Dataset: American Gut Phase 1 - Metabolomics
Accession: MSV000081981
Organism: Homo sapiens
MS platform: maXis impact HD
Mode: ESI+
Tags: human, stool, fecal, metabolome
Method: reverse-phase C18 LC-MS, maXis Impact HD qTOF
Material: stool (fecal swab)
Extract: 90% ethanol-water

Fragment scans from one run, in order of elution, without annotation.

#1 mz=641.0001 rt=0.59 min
- LARGE (10-100%): 641.008 566.012 601.960 436.449 336.016 401.275 571.029 405.002 342.996 209.964 261.929 379.861 455.981 602.031 574.506 603.013 295.044 509.834 582.020 290.925 399.054 316.281

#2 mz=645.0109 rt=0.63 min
- LARGE (10-100%): 645.012 641.515 601.967 585.889 355.943 552.740 641.001 643.011 454.007 633.777 360.741 539.993 558.012 553.201 562.013 602.018 610.042

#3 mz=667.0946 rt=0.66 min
- LARGE (10-100%): 622.027 623.038 475.987
- SMALL (0-10%): 123.991 631.291 558.019 663.675 538.030 386.786 572.737 204.974 269.923 292.925 311.952 539.999 491.943 651.094 406.764 416.962 250.911 245.934 287.951 614.770 414.971 477.975 325.787

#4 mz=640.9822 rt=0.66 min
- LARGE (10-100%): 602.018 356.961 518.003 334.968 274.924 382.837 436.985 499.432 489.018 297.136 339.222 622.026 328.994 365.388 456.448 462.687 514.834 307.948 449.741 577.952

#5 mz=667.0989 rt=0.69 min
- LARGE (10-100%): 622.027 475.987 623.034 331.957
- SMALL (0-10%): 289.941 539.997 568.265 380.736 495.989 531.874 559.950 248.915 227.924 186.963 477.993 665.012 311.958 626.173 621.942 272.896 291.949 414.834

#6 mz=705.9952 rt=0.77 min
- LARGE (10-100%): 644.014 645.016
- SMALL (0-10%): 643.888 342.029 602.025 501.461 645.129 643.933 603.029 622.025 642.573 587.255 644.899 646.014 269.998 562.009 252.930 507.953 559.040 287.200 435.961 437.977 373.958 537.765 595.806 638.713 249.891 393.978 424.709 350.945 582.034

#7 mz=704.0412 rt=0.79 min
- LARGE (10-100%): 644.011 602.016 645.012 643.914 516.168 460.281 644.077
- SMALL (0-10%): 664.397 202.976 518.016 539.008 548.557 685.983 246.985 664.312 321.208 495.947 677.974 698.987 617.956 183.946 635.966 499.999 623.039 643.840

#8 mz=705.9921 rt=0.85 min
- LARGE (10-100%): 644.014 645.014 705.997 602.015
- SMALL (0-10%): 80.947 622.009 224.938 311.947 440.834 82.943 351.974 602.915 703.843 411.207 250.977 542.000 549.973 643.839 582.004 245.934 245.981 669.976 150.051 356.189 646.141 686.003 689.972 602.066 663.967 373.970 646.004 611.182 644.199

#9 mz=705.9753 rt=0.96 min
- LARGE (10-100%): 644.009 705.974 602.041 645.023
- SMALL (0-10%): 169.016 659.985 402.783 497.996 84.076 420.829 354.953 421.734 660.707 250.938 393.953 675.392 249.968 364.762 376.971 582.022 470.073 603.015 603.150 633.984 272.934 646.041 685.964 702.691 704.397 646.798 661.803

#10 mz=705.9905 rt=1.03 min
- LARGE (10-100%): 644.008 602.023 645.003 455.991 267.943
- SMALL (0-10%): 144.954 391.822 435.990 342.891 629.723 443.262 497.991 207.953 244.922 517.994 622.039 551.659 601.910 637.769 698.210 603.020 371.965 478.997 644.536

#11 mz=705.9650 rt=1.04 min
- LARGE (10-100%): 644.009 602.022 252.942 497.998
- SMALL (0-10%): 655.689 476.811 602.106 82.943 83.020 583.014 645.024 665.958 677.992 195.106 382.884 500.015 518.016 471.933 520.002 638.204 645.998 682.095 412.955 455.990 575.943 531.924

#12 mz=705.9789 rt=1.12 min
- LARGE (10-100%): 644.007 517.969 602.027 603.017 643.960
- SMALL (0-10%): 675.025 173.968 285.966 582.011 577.771 697.996 624.952 690.009 258.982 301.207 387.972 435.981 606.972 623.010 685.978 477.992 583.743 622.010

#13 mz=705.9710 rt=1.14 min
- LARGE (10-100%): 644.008 602.029 645.010 646.017
- SMALL (0-10%): 436.045 540.019 574.745 86.093 481.752 622.023 371.966 414.769 83.019 290.930 626.763 643.835 247.930 600.315 270.925 573.444 647.013 582.022

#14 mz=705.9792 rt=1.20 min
- LARGE (10-100%): 644.010 705.984 602.035
- SMALL (0-10%): 644.998 248.937 224.955 603.044 646.007 212.913 583.026 386.907 685.985 165.192 457.973 289.998 458.792 673.694 678.987 393.959 695.799 237.057 474.800 475.983 668.576 455.993 588.016

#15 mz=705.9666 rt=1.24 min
- LARGE (10-100%): 644.009 645.009
- SMALL (0-10%): 602.026 646.035 603.011 686.973 657.971 138.055 271.995 614.978 267.941 370.893 556.874 655.473 659.971 667.155 597.975 351.956 380.762 685.978 432.839 517.998 391.978 637.979 271.921 349.957 407.841 622.020 655.969

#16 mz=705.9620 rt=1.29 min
- LARGE (10-100%): 644.009 645.013
- SMALL (0-10%): 643.935 82.949 205.814 602.026 289.934 646.042 299.954 501.993 657.975 686.847 352.942 577.018 636.835 641.203 263.950 324.947 521.995 582.019 622.043 644.940 455.999 555.943 619.951 647.021 232.923 417.108 664.793 491.945 663.459 470.765 507.946 640.343 517.982 644.191

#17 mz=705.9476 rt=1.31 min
- LARGE (10-100%): 644.008 582.021 602.016 227.929 519.307
- SMALL (0-10%): 463.091 83.020 289.944 526.855 446.837 556.803 196.965 566.628 86.095 481.247 290.991 351.951 622.054 646.010 582.958 621.705 640.022 644.953 358.051 469.167 84.909 490.786 477.988 645.621 704.236 294.257 331.957 484.720 621.957 642.841 647.006

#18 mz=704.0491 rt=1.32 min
- LARGE (10-100%): 644.010 256.006
- SMALL (0-10%): 312.322 532.747 288.996 413.968 422.812 457.983 700.820 226.914 248.982 391.970 581.987 582.028 602.032 522.994 435.983 644.999 228.970 554.833 678.456 353.955 646.028 502.987 503.863 558.006 311.946

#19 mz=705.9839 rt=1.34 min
- LARGE (10-100%): 644.010 705.982 645.016
- SMALL (0-10%): 602.026 685.972 80.944 663.707 679.024 582.008 589.294 633.839 407.854 413.977 565.999 102.970 384.906 428.912 521.937 539.013 84.957 489.947 663.350 517.991 294.949 373.976 555.227 331.940 447.795 602.998 329.951 518.845 646.521

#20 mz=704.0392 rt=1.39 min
- LARGE (10-100%): 644.008 645.013 602.018 659.017 80.947 373.961
- SMALL (0-10%): 685.891 441.192 582.019 370.005 515.923 594.822 646.032 379.827 637.974 355.732 424.397 596.465 631.370 661.744 411.922 118.998 536.210 635.996 407.819 612.004 685.969 337.211 455.650 607.027 643.880 698.977 630.757 657.970

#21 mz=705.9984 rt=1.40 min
- LARGE (10-100%): 644.008 602.024 645.021 603.030
- SMALL (0-10%): 582.030 251.918 83.019 535.940 703.992 624.844 424.247 665.955 268.915 478.992 685.988 629.153 174.882 300.994 563.010 597.116 520.008 352.938 622.030 662.901 436.917 644.943 267.939

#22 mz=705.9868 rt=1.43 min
- LARGE (10-100%): 644.014 705.982 645.017
- SMALL (0-10%): 602.024 623.042 83.020 582.010 162.943 603.025 604.987 643.814 686.322 527.933 682.635 685.984 518.016 545.112 658.812 435.980 620.735 644.766 512.863 645.998 647.013 644.538 704.002

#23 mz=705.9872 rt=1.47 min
- LARGE (10-100%): 644.012 705.985 602.020
- SMALL (0-10%): 455.996 436.757 646.027 644.363 543.244 591.039 685.975 658.977 660.873 630.704 644.123 703.900 224.067 501.470 625.877 644.996 230.925 453.191 607.686 639.960 643.935 642.764 647.037 634.542 540.003

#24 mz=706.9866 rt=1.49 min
- LARGE (10-100%): 644.010 602.029 518.008 243.958 204.971 582.331
- SMALL (0-10%): 677.995 521.997 644.411 645.026 689.714 248.971 288.940 270.912 332.937 429.756 497.994 705.057 296.940 642.183 643.902 375.955 413.959 455.995 520.776 704.000 331.948 459.983 621.988

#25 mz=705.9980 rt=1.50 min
- LARGE (10-100%): 644.005 602.025 115.032 582.020 538.003 603.044 476.063
- SMALL (0-10%): 701.701 583.022 685.974 393.296 87.056 254.933 641.005 645.005 644.863 90.955 331.950 607.202 334.936 435.979 587.043 212.914 352.953 426.840 592.103 204.971 265.947 453.966 517.998 542.673 533.969 539.998 614.963 622.025 648.253

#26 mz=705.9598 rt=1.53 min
- LARGE (10-100%): 644.013 645.019 602.022
- SMALL (0-10%): 254.924 562.011 602.063 542.887 541.737 604.136 204.979 225.966 317.024 358.943 497.995 540.994 630.828 647.401 478.743 519.091 579.928 589.716 643.889 428.903 483.981 646.024 541.992 615.679 639.993 288.930 580.855 588.720 593.966 657.959

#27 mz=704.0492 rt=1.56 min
- LARGE (10-100%): 644.008 645.013
- SMALL (0-10%): 602.016 582.020 563.170 375.959 379.724 569.891 641.312 472.784 397.851 435.979 685.968 248.929 287.946 562.009 458.959 610.252 498.001 534.796 534.938 550.815 623.031 658.990 263.949 608.329 617.794 576.561 687.008

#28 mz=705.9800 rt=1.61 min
- LARGE (10-100%): 644.014 705.983 645.016 602.019
- SMALL (0-10%): 685.981 538.021 415.717 406.046 499.996 677.827 646.010 233.972 359.989 582.026 252.885 578.426 580.837 608.047 342.784 491.780 360.703 477.986 311.949

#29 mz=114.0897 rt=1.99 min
- LARGE (10-100%): 114.090 90.945
- SMALL (0-10%): 108.956

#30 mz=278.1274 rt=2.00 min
- LARGE (10-100%): 259.116 278.129 251.079 259.087 123.887 216.932 237.042 260.119 114.086
- SMALL (0-10%): 214.921 112.988 132.963 261.898 231.144 136.076
